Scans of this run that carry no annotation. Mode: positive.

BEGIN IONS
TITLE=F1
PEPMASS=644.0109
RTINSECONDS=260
644.015 100
641.010 9
602.025 53
583.015 7
582.018 16
518.003 9
455.987 14
389.001 7
290.882 7
258.098 7
END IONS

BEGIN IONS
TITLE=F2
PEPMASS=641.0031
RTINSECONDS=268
603.033 21
602.022 100
582.025 12
557.250 10
540.013 11
518.036 9
456.127 8
395.416 8
378.005 8
375.005 8
END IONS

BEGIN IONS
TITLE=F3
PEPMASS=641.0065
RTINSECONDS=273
641.010 15
603.018 16
602.028 100
582.002 6
539.992 6
402.221 7
382.661 6
209.115 7
203.958 5
160.004 6
END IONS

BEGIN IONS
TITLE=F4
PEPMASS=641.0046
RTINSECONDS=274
638.401 7
603.025 19
602.027 100
583.052 7
582.057 12
542.008 7
522.797 6
369.192 7
261.150 7
197.979 7
END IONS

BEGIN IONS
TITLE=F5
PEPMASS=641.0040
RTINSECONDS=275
622.037 14
604.021 12
603.020 15
602.027 100
586.143 10
540.001 13
521.990 12
451.142 10
436.829 9
117.998 12
END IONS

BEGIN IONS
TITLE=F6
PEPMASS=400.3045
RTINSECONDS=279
400.303 87
257.213 17
211.206 100
194.196 16
193.196 63
144.102 22
137.137 22
111.119 12
109.106 47
95.092 27
END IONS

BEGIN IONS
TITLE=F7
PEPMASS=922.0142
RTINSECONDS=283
922.014 100
793.997 3
501.951 4
441.150 3
316.964 3
313.043 4
302.140 3
299.135 5
275.129 4
183.144 3
END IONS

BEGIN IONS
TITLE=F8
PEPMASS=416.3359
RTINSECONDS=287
416.334 100
340.260 12
339.251 31
331.209 11
237.218 19
219.215 24
167.146 13
144.104 26
111.121 10
97.105 18
END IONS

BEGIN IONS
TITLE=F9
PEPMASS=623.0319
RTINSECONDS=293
623.032 90
558.016 34
541.008 12
540.006 100
477.989 40
475.993 22
455.987 22
415.972 15
413.977 15
393.970 22
END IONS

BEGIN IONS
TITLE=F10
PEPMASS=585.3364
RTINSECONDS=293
558.017 30
455.992 6
396.952 6
309.113 5
255.004 6
217.130 6
216.124 100
195.126 5
186.966 6
159.068 18
END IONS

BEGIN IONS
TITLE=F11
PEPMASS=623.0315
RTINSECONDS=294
623.032 100
558.017 35
540.005 98
477.989 39
475.992 24
455.987 20
415.972 13
413.977 16
393.969 23
331.953 12
END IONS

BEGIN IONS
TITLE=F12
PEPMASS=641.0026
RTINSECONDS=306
636.010 7
602.028 100
521.233 7
518.007 8
473.262 8
463.017 7
298.204 7
237.101 8
235.996 7
223.167 7
END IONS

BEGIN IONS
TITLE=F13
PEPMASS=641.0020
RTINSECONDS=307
641.007 10
639.262 9
603.021 26
602.020 100
585.882 9
367.145 11
335.958 9
233.060 10
222.015 11
189.040 10
END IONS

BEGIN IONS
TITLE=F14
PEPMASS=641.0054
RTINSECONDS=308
603.023 19
602.021 100
583.558 10
517.991 10
469.080 10
453.183 14
330.965 11
278.070 11
266.185 10
203.043 13
END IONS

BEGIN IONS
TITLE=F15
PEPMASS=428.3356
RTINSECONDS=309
428.334 57
240.241 10
239.240 41
221.229 42
144.103 21
133.068 100
123.121 12
109.106 18
97.106 14
95.092 25
END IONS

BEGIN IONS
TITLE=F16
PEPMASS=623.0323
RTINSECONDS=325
623.033 100
558.017 36
540.006 99
477.988 41
475.993 24
455.987 21
415.971 14
413.977 16
393.971 26
331.952 12
END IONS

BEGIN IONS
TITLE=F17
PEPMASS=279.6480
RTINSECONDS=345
258.045 7
244.023 7
240.101 50
228.981 9
216.978 16
184.074 100
181.026 30
131.006 8
125.004 18
104.115 7
END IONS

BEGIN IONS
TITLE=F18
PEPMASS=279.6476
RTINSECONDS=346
240.101 78
219.058 14
216.978 37
190.966 23
184.077 100
181.028 24
149.020 22
125.001 43
123.120 25
121.032 21
END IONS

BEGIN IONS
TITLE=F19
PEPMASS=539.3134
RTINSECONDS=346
537.606 16
536.624 21
483.248 70
359.256 16
337.275 51
299.129 7
214.978 6
164.991 8
146.985 100
108.094 8
END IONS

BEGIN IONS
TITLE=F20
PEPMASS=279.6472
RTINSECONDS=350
240.101 21
228.984 16
216.979 34
202.107 14
190.967 14
184.076 100
167.026 12
149.019 26
125.004 19
104.112 17
END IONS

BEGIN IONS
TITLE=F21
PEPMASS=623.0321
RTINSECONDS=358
623.032 92
558.016 34
540.005 100
477.989 43
475.992 24
455.987 25
415.972 14
413.976 16
393.971 24
331.953 13
END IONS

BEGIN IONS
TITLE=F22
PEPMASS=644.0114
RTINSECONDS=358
644.015 9
559.308 8
558.321 10
340.292 18
339.290 100
220.041 13
206.109 13
188.094 57
170.081 8
152.074 15
END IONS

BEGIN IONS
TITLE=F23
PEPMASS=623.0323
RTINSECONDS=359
623.032 94
558.016 38
540.005 100
477.988 40
475.992 24
455.986 22
415.971 15
413.976 16
393.970 21
331.954 14
END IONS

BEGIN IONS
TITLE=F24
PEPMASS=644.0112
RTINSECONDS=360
644.007 24
559.323 12
558.324 19
540.321 11
459.250 10
340.295 23
339.289 100
220.039 15
188.095 22
170.084 10
END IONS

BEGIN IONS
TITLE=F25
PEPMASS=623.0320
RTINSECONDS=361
623.032 98
558.015 31
541.010 13
540.005 100
477.989 38
475.994 22
455.987 16
415.972 13
413.977 13
393.968 21
END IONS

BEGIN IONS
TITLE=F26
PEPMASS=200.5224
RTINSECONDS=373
171.133 11
161.099 100
146.074 27
145.068 13
143.090 13
140.146 13
133.105 20
121.071 12
105.075 12
96.098 8
END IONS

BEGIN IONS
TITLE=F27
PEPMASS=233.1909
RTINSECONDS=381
177.127 1
164.117 5
163.114 22
149.098 2
136.087 4
135.084 34
121.069 7
108.058 8
107.054 100
END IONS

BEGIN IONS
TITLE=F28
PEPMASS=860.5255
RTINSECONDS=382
654.367 22
653.370 40
627.424 29
626.426 100
442.269 23
440.249 67
381.252 31
355.198 47
296.199 42
256.128 19
END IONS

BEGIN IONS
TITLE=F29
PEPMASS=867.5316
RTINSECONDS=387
668.378 33
667.375 82
627.427 45
626.422 88
442.271 30
440.247 100
381.248 36
355.198 67
296.199 52
256.129 46
END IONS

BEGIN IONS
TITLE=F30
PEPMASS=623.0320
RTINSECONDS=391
623.031 99
558.017 32
541.007 14
540.005 100
477.989 36
475.993 20
455.988 17
415.971 15
413.975 14
393.970 20
END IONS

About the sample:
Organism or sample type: Trachymyrmex septentrionalis
Instrument: impact
Study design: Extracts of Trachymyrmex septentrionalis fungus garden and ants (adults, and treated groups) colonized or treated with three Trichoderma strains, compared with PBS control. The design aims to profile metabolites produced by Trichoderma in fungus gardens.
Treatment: Trichoderma sp. JKS1879
Extract: dichloromethane-methanol 2:1
Material: ant
Data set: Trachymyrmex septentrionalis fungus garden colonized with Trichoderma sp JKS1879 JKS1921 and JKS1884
